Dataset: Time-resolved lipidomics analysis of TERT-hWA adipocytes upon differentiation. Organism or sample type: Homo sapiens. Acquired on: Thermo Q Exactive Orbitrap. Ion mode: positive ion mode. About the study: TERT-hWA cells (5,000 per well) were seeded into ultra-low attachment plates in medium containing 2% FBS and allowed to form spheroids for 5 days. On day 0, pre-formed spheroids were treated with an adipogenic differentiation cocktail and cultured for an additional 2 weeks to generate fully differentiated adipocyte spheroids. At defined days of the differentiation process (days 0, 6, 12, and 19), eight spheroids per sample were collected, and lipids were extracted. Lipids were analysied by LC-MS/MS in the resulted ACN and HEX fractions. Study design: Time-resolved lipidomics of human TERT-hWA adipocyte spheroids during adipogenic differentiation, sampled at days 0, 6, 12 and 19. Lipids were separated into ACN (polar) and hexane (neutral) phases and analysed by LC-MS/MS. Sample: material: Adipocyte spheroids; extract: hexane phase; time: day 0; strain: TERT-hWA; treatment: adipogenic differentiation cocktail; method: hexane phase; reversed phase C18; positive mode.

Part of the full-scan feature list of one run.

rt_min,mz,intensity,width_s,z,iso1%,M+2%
11.87,949.795,6.2e4,11,-,-,-
11.87,537.570,5.5e4,11,-,-,-
11.87,698.792,4.6e4,73,-,-,-
11.87,559.563,4.5e4,11,-,-,-
11.87,280.838,3.6e4,27,-,-,-
11.87,422.385,3.6e4,16,-,-,-
11.87,277.142,3.4e4,35,-,-,-
11.87,283.176,3.1e4,21,-,-,-
11.87,306.852,3.1e4,19,-,-,-
11.92,610.626,1.6e5,16,1,36,-
11.92,1096.046,1.1e5,11,1,91,-
11.92,703.473,7.2e4,11,-,-,-
11.92,596.610,6.0e4,19,-,-,-
11.92,283.226,4.0e4,115,-,-,-
11.92,343.173,3.6e4,40,-,-,-
11.92,409.234,3.2e4,32,-,-,-
11.92,557.864,3.1e4,37,-,-,-
11.96,532.531,7.4e4,24,-,-,-
11.96,674.515,6.7e4,11,-,-,-
11.96,283.152,5.5e4,126,-,-,-
11.96,399.251,4.6e4,120,-,-,-
11.96,830.809,4.0e4,70,-,-,-
11.96,631.810,3.3e4,40,-,-,-
12.01,712.235,1.0e5,13,-,-,-
12.01,442.302,7.7e4,123,-,-,-
12.01,651.439,6.9e4,11,-,-,-
12.01,675.519,5.9e4,11,-,-,-
12.01,665.512,4.0e4,13,-,-,-
12.01,327.382,3.8e4,80,-,-,-
12.05,615.477,2.2e5,13,1,47,-
12.05,646.521,8.3e4,11,-,-,-
12.05,391.108,5.3e4,120,-,-,-
12.05,257.137,4.6e4,271,-,-,-
12.05,455.314,4.4e4,102,-,-,-
12.05,674.776,3.8e4,83,-,-,-
12.10,552.536,1.6e5,16,1,46,-
12.10,1146.328,1.0e5,11,1,96,105
12.10,330.170,3.4e4,27,-,-,-
12.10,286.274,3.3e4,40,-,-,-
12.14,1117.749,1.2e5,16,1,68,-
12.14,574.484,5.9e4,11,-,-,-
12.14,265.143,3.6e4,64,-,-,-
12.18,474.489,6.4e4,24,-,-,-
12.18,337.235,4.5e4,118,-,-,-
12.18,281.136,3.8e4,51,-,-,-
12.18,300.254,3.2e4,19,-,-,-
12.23,563.466,1.0e5,13,-,-,-
12.23,659.410,7.0e4,11,-,-,-
12.23,265.180,3.7e4,64,-,-,-
12.27,717.388,2.2e5,13,1,48,-
12.27,715.473,1.9e5,16,1,64,-
12.27,760.531,6.2e4,11,-,-,-
12.27,737.455,5.2e4,11,-,-,-
12.27,414.313,4.3e4,21,-,-,-
12.27,381.189,4.1e4,48,-,-,-
12.32,636.557,1.2e5,16,-,-,-
12.32,276.119,4.5e4,118,-,-,-
12.32,672.778,4.2e4,80,-,-,-
12.32,335.175,3.4e4,94,-,-,-
12.36,641.513,1.4e5,16,1,43,-
12.36,534.489,1.2e5,13,-,-,-
12.36,490.402,7.8e4,11,-,-,-
12.36,489.395,7.6e4,13,-,-,-
12.36,369.189,4.9e4,118,-,-,-
12.36,312.253,4.1e4,48,-,-,-
12.36,257.100,3.2e4,13,-,-,-
12.41,615.496,1.2e5,24,1,38,-
12.41,267.121,6.7e4,121,-,-,-
12.41,589.481,6.7e4,27,-,-,-
12.41,341.158,5.9e4,126,-,-,-
12.41,553.198,4.6e4,123,-,-,-
12.45,255.059,2.2e5,123,-,-,-
12.45,551.390,7.0e4,11,-,-,-
12.45,677.367,6.8e4,11,-,-,-
12.45,271.033,6.6e4,115,-,-,-
12.45,549.430,5.9e4,13,-,-,-
12.45,409.272,4.9e4,107,-,-,-
12.45,373.140,4.1e4,113,-,-,-
12.45,325.200,4.0e4,115,-,-,-
12.50,574.541,9.6e4,11,-,-,-
12.50,278.269,3.9e4,102,-,-,-
12.50,787.842,3.7e4,21,-,-,-
12.50,367.173,3.7e4,56,-,-,-
12.50,336.238,3.5e4,19,-,-,-
12.50,582.863,3.1e4,27,-,-,-
12.54,545.458,1.3e5,13,-,-,-
12.54,394.302,6.7e4,123,-,-,-
12.54,352.103,4.8e4,112,-,-,-
12.54,286.202,3.8e4,51,-,-,-
12.58,553.460,1.8e5,16,1,44,-
12.58,323.147,5.4e4,118,-,-,-
12.58,751.563,5.2e4,35,-,-,-
12.63,376.060,8.5e4,129,-,-,-
12.63,797.513,7.1e4,21,-,-,-
12.63,295.152,5.9e4,126,-,-,-
12.63,792.558,5.1e4,21,-,-,-
12.63,577.481,4.8e4,11,-,-,-
12.63,674.775,3.5e4,24,-,-,-
12.63,316.249,3.0e4,27,-,-,-
12.67,820.588,5.7e4,43,-,-,-
